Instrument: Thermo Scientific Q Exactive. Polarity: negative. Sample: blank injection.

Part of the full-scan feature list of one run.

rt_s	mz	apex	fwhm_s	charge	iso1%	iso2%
1027	345.223	1.6e5	2	-	-	-
1027	512.959	1.6e5	5	-	-	-
1027	118.994	1.5e5	3	-	-	-
1027	599.959	1.4e5	4	-	-	-
1028	494.970	6.6e5	13	-	-	-
1028	139.728	3.3e5	5	-	-	-
1028	529.969	2.2e5	12	-	-	-
1028	112.986	1.9e5	4	-	-	-
1028	113.024	1.9e5	2	-	-	-
1028	630.959	1.7e5	5	-	-	-
1028	124.002	1.4e5	6	-	-	-
1028	166.983	7.0e5	12	-	-	-
1028	98.975	3.2e5	5	-	-	-
1028	248.986	3.1e5	3	-	-	-
1028	120.020	2.9e5	2	-	-	-
1028	121.014	2.6e5	2	-	-	-
1028	344.811	2.3e5	4	-	-	-
1028	171.028	2.0e5	5	-	-	-
1028	320.971	1.9e5	3	-	-	-
1029	304.851	1.1e6	3	-	-	-
1029	451.986	3.0e5	4	-	-	-
1029	262.876	2.8e5	3	-	-	-
1029	602.976	2.2e5	5	-	-	-
1029	439.966	1.8e5	2	-	-	-
1029	221.031	1.7e5	6	-	-	-
1029	722.460	1.7e5	3	-	-	-
1029	122.025	1.3e5	3	-	-	-
1029	411.991	1.1e6	47	-	-	-
1029	386.780	4.6e5	3	-	-	-
1029	137.028	2.3e5	4	-	-	-
1029	729.975	1.5e5	3	-	-	-
1029	532.955	1.0e5	3	-	-	-
1029	128.005	4.0e5	14	-	-	-
1029	554.014	3.0e5	3	-	-	-
1029	796.958	2.9e5	1	-	-	-
1029	552.928	2.1e5	2	-	-	-
1029	239.997	2.0e5	3	-	-	-
1029	304.823	3.3e5	5	-	-	-
1029	468.699	1.1e5	2	-	-	-
1030	197.049	5.9e5	9	-	-	-
1030	261.979	3.3e5	14	-	-	-
1030	566.470	2.5e5	3	-	-	-
1030	650.987	1.6e5	7	-	-	-
1030	122.022	8.2e5	32	-	-	-
1030	97.027	2.2e5	2	-	-	-
1030	755.977	1.0e5	2	-	-	-
1030	224.999	9.1e5	39	-	-	-
1030	386.943	6.2e5	14	-	-	-
1030	225.994	5.2e5	6	-	-	-
1030	180.038	4.9e5	8	-	-	-
1030	142.323	3.3e5	6	-	-	-
1030	136.991	2.5e5	67	-	-	-
1030	345.220	2.5e5	5	-	-	-
1031	120.017	3.9e5	7	-	-	-
1031	595.491	3.2e5	4	-	-	-
1031	305.224	3.0e5	5	-	-	-
1031	636.017	2.0e5	4	-	-	-
1031	786.922	1.9e5	4	-	-	-
1031	83.025	1.1e6	2	-	-	-
1031	106.041	1.1e6	1	-	-	-
1031	222.894	6.7e5	6	-	-	-
1031	283.961	4.0e5	3	-	-	-
1031	763.961	3.1e5	3	-	-	-
1031	263.149	3.1e5	5	-	-	-
1031	201.020	2.6e5	7	-	-	-
1031	424.982	2.5e5	2	-	-	-
1031	422.968	2.4e5	3	-	-	-
1031	156.005	2.3e5	3	-	-	-
1031	82.030	2.1e5	3	-	-	-
1031	430.983	2.0e5	5	-	-	-
1031	961.047	1.1e5	2	-	-	-
1031	381.009	1.1e5	3	-	-	-
1031	483.966	3.1e5	4	-	-	-
1031	636.994	3.0e5	2	-	-	-
1031	510.974	2.7e5	2	-	-	-
1031	704.919	2.4e5	3	-	-	-
1031	878.960	2.0e5	2	-	-	-
1031	131.071	1.1e5	2	-	-	-
1031	555.014	1.1e5	3	-	-	-
1032	82.003	5.8e5	5	-	-	-
1032	548.957	2.2e5	3	-	-	-
1032	612.949	2.1e5	5	-	-	-
1032	488.984	1.1e5	2	-	-	-
1032	534.979	5.1e5	1	-	-	-
1032	198.976	4.0e5	15	-	-	-
1032	533.949	2.8e5	3	-	-	-
1032	475.949	2.6e5	4	-	-	-
1032	155.033	2.4e5	4	-	-	-
1032	712.963	2.2e5	2	-	-	-
1032	674.949	1.8e5	7	-	-	-
1032	636.493	1.2e5	1	-	-	-
1032	306.019	7.8e5	7	-	-	-
1032	616.989	4.0e5	5	-	-	-
1032	265.075	3.8e5	9	-	-	-
1032	720.950	3.2e5	9	-	-	-
1032	139.730	2.7e5	4	-	-	-
1032	138.988	2.5e5	2	-	-	-
1032	142.084	2.1e5	2	-	-	-
1032	464.470	1.2e5	6	-	-	-
1033	387.271	8.2e5	5	-	-	-
1033	639.955	4.9e5	4	-	-	-
1033	845.963	3.5e5	3	-	-	-
1033	99.038	3.3e5	2	-	-	-
1033	594.962	3.0e5	2	-	-	-
1033	386.738	2.5e5	3	-	-	-
1033	156.998	4.1e5	9	-	-	-
1033	142.325	3.0e5	2	-	-	-
1033	320.971	1.2e5	2	-	-	-
1033	628.966	2.9e5	3	-	-	-
1033	576.973	7.3e5	21	-	-	-
1033	469.356	3.4e5	5	-	-	-
1033	676.993	3.0e5	5	-	-	-
1033	500.964	2.6e5	2	-	-	-
1033	140.009	2.5e5	2	-	-	-
1033	442.964	2.5e5	4	-	-	-
1033	840.970	1.4e5	3	-	-	-
1033	551.448	1.0e5	3	-	-	-
1034	524.967	4.3e5	9	-	-	-
1034	365.964	3.2e5	12	1	23	-
1034	751.977	2.6e5	3	-	-	-
1034	118.994	1.9e5	4	-	-	-
1034	554.038	1.2e5	3	-	-	-
1034	504.971	9.4e5	16	2	36	-
1034	390.000	4.0e5	4	-	-	-
1034	710.970	3.9e5	4	-	-	-
1034	804.464	3.4e5	2	-	-	-
1034	137.027	2.5e5	5	-	-	-
1034	361.993	2.4e5	2	-	-	-
1034	563.514	2.4e5	2	-	-	-
1034	786.922	2.3e5	5	-	-	-
1035	106.041	1.1e6	1	-	-	-
1035	587.475	6.9e5	8	-	-	-
1035	557.953	4.4e5	4	-	-	-
1035	488.984	2.3e5	5	-	-	-
1035	512.958	1.4e5	4	-	-	-
1035	590.944	1.3e5	3	-	-	-
1035	387.263	7.6e5	6	-	-	-
1035	604.961	1.3e5	2	-	-	-
1035	463.969	6.9e5	4	-	-	-
1035	554.991	4.4e5	3	-	-	-
1035	553.960	2.7e5	3	-	-	-
1035	607.472	2.7e5	2	-	-	-
1035	544.941	2.0e5	5	-	-	-
1035	551.436	1.2e5	5	-	-	-
1035	270.943	1.1e5	3	-	-	-
1035	651.939	1.1e5	4	-	-	-
1036	632.952	6.4e5	17	-	-	-
1036	140.967	5.9e5	2	-	-	-
1036	389.006	5.5e5	4	-	-	-
1036	493.492	4.3e5	3	-	-	-
1036	802.953	3.6e5	3	-	-	-
1036	595.491	3.5e5	2	-	-	-
1036	469.346	3.2e5	3	-	-	-
1036	615.955	2.5e5	3	-	-	-
1036	605.015	1.9e5	4	-	-	-
1036	718.962	1.4e5	4	-	-	-
1036	340.989	1.3e5	3	-	-	-
1036	426.736	1.2e5	6	-	-	-
1036	688.974	5.3e5	3	-	-	-
1036	592.028	3.9e5	4	-	-	-
1036	529.986	2.6e5	2	-	-	-
1036	486.983	1.5e5	11	-	-	-
1036	651.012	1.3e5	2	-	-	-
1036	533.949	1.2e5	2	-	-	-
1036	565.969	5.0e5	5	-	-	-
1036	183.014	3.5e5	3	-	-	-
1036	139.726	3.1e5	2	-	-	-
1036	804.957	1.3e5	5	-	-	-
1036	522.469	1.2e5	2	-	-	-
1036	740.978	6.9e5	33	-	-	-
1036	822.980	6.2e5	28	-	-	-
1036	513.488	6.2e5	3	-	-	-
1036	594.962	4.0e5	2	-	-	-
1036	386.943	3.9e5	2	-	-	-
1036	307.998	3.9e5	9	-	-	-
1036	98.975	3.0e5	6	-	-	-
1036	331.000	2.9e5	4	-	-	-
1036	681.458	2.5e5	5	-	-	-
1036	669.966	2.3e5	2	-	-	-
1036	282.975	1.3e5	6	-	-	-
1036	387.786	1.2e5	5	-	-	-
1037	885.965	5.0e5	2	-	-	-
1037	141.235	4.7e5	2	-	-	-
1037	722.460	4.0e5	3	-	-	-
1037	180.932	3.5e5	13	-	-	-
1037	534.994	3.3e5	3	-	-	-
1037	770.948	2.9e5	3	-	-	-
1037	261.979	2.8e5	3	-	-	-
1037	942.941	2.7e5	3	-	-	-
1037	181.089	2.0e5	1	-	-	-
1037	942.996	1.3e5	2	-	-	-
1037	555.015	1.1e5	4	-	-	-
1037	118.970	7.6e5	13	-	-	-
1037	471.985	5.6e5	2	-	-	-
1037	603.973	4.9e5	5	-	-	-
1037	308.031	4.3e5	3	-	-	-
1037	451.987	4.2e5	3	-	-	-
1037	845.465	3.5e5	3	2	109	-
1037	927.467	2.8e5	2	-	-	-
1037	778.935	2.6e5	2	-	-	-
1037	444.985	2.5e5	4	-	-	-
1037	299.006	2.5e5	3	-	-	-
1037	881.971	1.3e5	2	-	-	-
1037	96.939	1.1e5	13	-	-	-
1037	142.075	4.4e5	6	-	-	-
1038	223.146	7.5e5	9	-	-	-
1038	387.313	3.9e5	10	-	-	-
1038	633.980	3.5e5	3	-	-	-
1038	763.461	3.0e5	2	-	-	-
1038	687.020	2.7e5	4	-	-	-
1038	874.986	2.3e5	9	-	-	-
1038	292.011	1.9e5	4	-	-	-
1038	706.487	1.5e5	3	-	-	-
1038	521.969	4.6e5	2	-	-	-
1038	304.817	4.6e5	8	-	-	-
1038	136.991	2.2e5	3	-	-	-
1038	201.020	1.6e5	6	-	-	-
1038	606.970	4.8e5	6	-	-	-
1038	480.968	4.3e5	1	-	-	-
1038	305.857	2.5e5	13	-	-	-
1038	689.476	1.1e5	4	-	-	-
1039	142.324	4.5e5	4	-	-	-
1039	248.997	2.7e5	6	-	-	-
1039	345.216	2.3e5	5	-	-	-
1039	106.041	9.2e5	2	-	-	-
1039	721.959	7.2e5	5	-	-	-
1039	554.490	5.2e5	8	2	90	-
1039	139.727	4.8e5	3	-	-	-
1039	541.979	4.8e5	1	-	-	-
1039	891.025	4.2e5	2	-	-	-
1039	729.947	1.5e5	3	-	-	-
1039	109.041	1.4e5	3	-	-	-
1039	608.990	1.2e5	5	-	-	-
1039	305.221	3.8e5	3	-	-	-
1039	344.812	3.1e5	14	-	-	-
1039	674.978	2.5e5	2	-	-	-
1039	788.490	1.5e5	3	-	-	-
1039	566.471	1.4e5	5	-	-	-
1040	305.230	6.3e5	11	-	-	-
1040	595.491	4.7e5	2	-	-	-
1040	659.978	3.2e5	3	-	-	-
1040	98.975	2.9e5	3	-	-	-
1040	645.475	2.9e5	2	-	-	-
1040	628.966	2.9e5	2	-	-	-
1040	550.622	2.7e5	9	-	-	-
1040	663.000	1.3e5	3	-	-	-
1040	468.707	5.9e5	12	-	-	-
1040	751.978	4.2e5	5	-	-	-
1040	799.968	4.0e5	3	-	-	-
1040	729.974	3.6e5	2	-	-	-
1040	500.977	3.3e5	2	-	-	-
1040	125.993	1.5e5	2	-	-	-
1040	591.992	1.4e5	8	-	-	-
1040	647.973	5.4e5	2	-	-	-
1040	554.038	1.2e5	4	-	-	-
1040	283.264	1.2e5	3	-	-	-
1040	676.993	4.0e5	2	-	-	-
1040	636.017	3.8e5	3	-	-	-
1040	561.975	3.6e5	2	-	-	-
1040	884.956	3.4e5	4	-	-	-
1040	658.497	2.7e5	3	-	-	-
1040	488.984	1.7e5	5	-	-	-
1040	886.961	1.3e5	5	-	-	-
1041	763.460	3.8e5	2	-	-	-
1041	685.977	3.7e5	2	-	-	-
1041	203.033	3.3e5	3	-	-	-
1041	915.986	2.4e5	5	-	-	-
1041	563.473	1.7e5	2	-	-	-
1041	769.021	1.6e5	4	-	-	-
1041	632.529	1.3e5	4	-	-	-
1041	669.978	5.6e5	3	-	-	-
1041	412.992	4.3e5	3	-	-	-
1041	665.484	3.9e5	3	-	-	-
1041	156.998	3.3e5	6	-	-	-
1041	98.975	3.0e5	2	-	-	-
1041	292.003	2.6e5	4	-	-	-
1041	282.975	1.6e5	4	-	-	-
1041	630.959	1.5e5	13	-	-	-
1041	223.917	1.4e5	12	-	-	-
1041	546.473	5.4e5	10	-	-	-
1041	715.539	4.2e5	4	-	-	-
1041	779.963	1.6e5	4	-	-	-
1041	340.990	1.6e5	6	-	-	-
1042	183.014	4.9e5	2	-	-	-
1042	73.029	4.7e5	6	-	-	-
1042	120.035	3.7e5	2	-	-	-
1042	681.961	3.3e5	2	-	-	-
1042	75.009	7.6e5	22	-	-	-
1042	685.976	6.3e5	2	-	-	-
1042	903.506	5.1e5	2	-	-	-
1042	262.877	3.3e5	13	-	-	-
1042	804.464	3.1e5	5	-	-	-
1042	180.038	2.9e5	5	-	-	-
1042	833.983	2.7e5	11	-	-	-
1042	697.957	2.1e5	9	-	-	-
1042	942.997	1.2e5	3	-	-	-
1042	181.035	1.2e5	2	-	-	-
1042	209.004	1.1e6	41	-	-	-
1042	714.956	7.7e5	26	-	-	-
1042	781.002	4.0e5	4	-	-	-
1042	841.471	2.9e5	2	-	-	-
1042	882.473	1.4e5	2	-	-	-
1042	116.929	1.3e5	4	-	-	-
1042	113.024	1.3e5	2	-	-	-
1043	222.892	8.2e5	14	-	-	-
1043	82.003	6.5e5	2	-	-	-
1043	198.976	4.6e5	4	-	-	-
1043	756.542	3.8e5	5	-	-	-
1043	770.977	2.9e5	5	-	-	-
1043	529.986	2.7e5	9	-	-	-
1043	78.959	1.1e6	5	-	-	-
1043	643.979	3.7e5	3	-	-	-
1043	718.468	3.7e5	2	-	-	-
1043	829.489	2.6e5	6	-	-	-
1043	124.002	2.1e5	2	-	-	-
1043	468.646	1.3e5	7	-	-	-
1043	920.044	1.3e5	7	-	-	-
1043	699.000	5.7e5	8	-	-	-
1043	932.025	3.9e5	2	-	-	-
1044	140.960	7.1e5	5	-	-	-
1044	144.024	6.6e5	8	-	-	-
1044	592.977	3.8e5	2	-	-	-
1044	851.024	3.0e5	5	-	-	-
1044	591.970	2.5e5	3	-	-	-
1044	141.208	2.0e5	5	-	-	-
1044	837.982	1.7e5	2	-	-	-
1044	636.465	1.6e5	4	-	-	-
1044	346.010	1.4e5	5	-	-	-
1044	471.009	1.0e6	39	-	-	-
1044	639.956	5.2e5	3	-	-	-
1044	955.988	4.9e5	2	-	-	-
1044	563.514	4.2e5	2	-	-	-
1044	669.970	3.9e5	4	-	-	-
1044	881.972	3.7e5	2	-	-	-
1044	636.995	3.6e5	5	-	-	-
1044	797.543	3.5e5	4	-	-	-
1044	141.055	3.2e5	4	-	-	-
1044	526.986	2.4e5	2	-	-	-
1044	655.959	1.5e5	6	-	-	-
1044	276.950	1.2e5	2	-	-	-
1044	987.013	1.2e5	2	-	-	-
1044	616.999	8.3e5	4	-	-	-
1044	792.483	7.8e5	4	-	-	-
1044	624.484	6.5e5	3	-	-	-
1044	118.969	5.8e5	2	-	-	-
1044	362.982	4.9e5	6	-	-	-
1044	653.003	4.6e5	2	-	-	-
1044	386.739	4.2e5	11	-	-	-
1044	247.985	3.5e5	2	-	-	-
1044	674.539	3.2e5	4	-	-	-
1044	615.955	2.9e5	2	-	-	-
1044	591.992	2.5e5	2	-	-	-
1044	180.042	1.7e5	1	-	-	-
1044	520.974	1.4e5	3	-	-	-
1044	506.985	1.3e5	2	-	-	-
1044	551.975	3.5e5	3	-	-	-
1044	681.459	3.1e5	3	-	-	-
1044	712.964	3.0e5	7	-	-	-
1044	770.945	2.8e5	8	-	-	-
1045	305.222	4.5e5	4	-	-	-
1045	606.971	4.3e5	4	-	-	-
1045	181.087	3.0e5	8	-	-	-
1045	534.980	1.7e5	3	-	-	-
1045	669.478	1.0e6	5	-	-	-
1045	469.357	6.3e5	6	-	-	-
1045	140.798	5.7e5	3	-	-	-
1045	616.992	4.1e5	2	-	-	-
1045	116.072	3.4e5	2	-	-	-
1045	845.465	3.2e5	3	-	-	-
1045	551.443	3.2e5	10	-	-	-
1045	345.220	2.9e5	4	-	-	-
1045	860.937	1.4e5	6	-	-	-
1045	717.995	1.1e5	2	-	-	-
1045	387.315	4.1e5	4	-	-	-
1045	217.003	3.8e5	4	-	-	-
1045	263.149	3.2e5	5	-	-	-
1045	653.505	1.4e5	2	-	-	-
1046	304.817	6.1e5	8	-	-	-
1046	792.982	4.1e5	4	-	-	-
1046	674.978	3.6e5	2	-	-	-
1046	99.038	3.2e5	5	-	-	-
1046	426.961	7.2e5	30	-	-	-
1046	841.471	3.5e5	3	-	-	-
1046	621.999	3.0e5	3	-	-	-
1046	800.471	2.8e5	2	-	-	-
1046	881.047	1.7e5	2	-	-	-
1046	759.965	1.3e5	3	-	-	-
1046	223.147	8.5e5	16	-	-	-
1046	265.017	5.4e5	23	-	-	-
1046	861.964	2.6e5	4	-	-	-
1046	124.002	1.6e5	6	-	-	-
1046	282.975	1.5e5	3	-	-	-
1047	635.992	9.2e5	7	-	-	-
1047	735.006	6.0e5	4	-	-	-
1047	728.021	5.6e5	2	-	-	-
1047	915.485	4.7e5	2	-	-	-
1047	710.972	4.7e5	2	-	-	-
1047	488.984	4.5e5	3	-	-	-
1047	534.994	4.0e5	3	-	-	-
1047	226.028	3.1e5	6	-	-	-
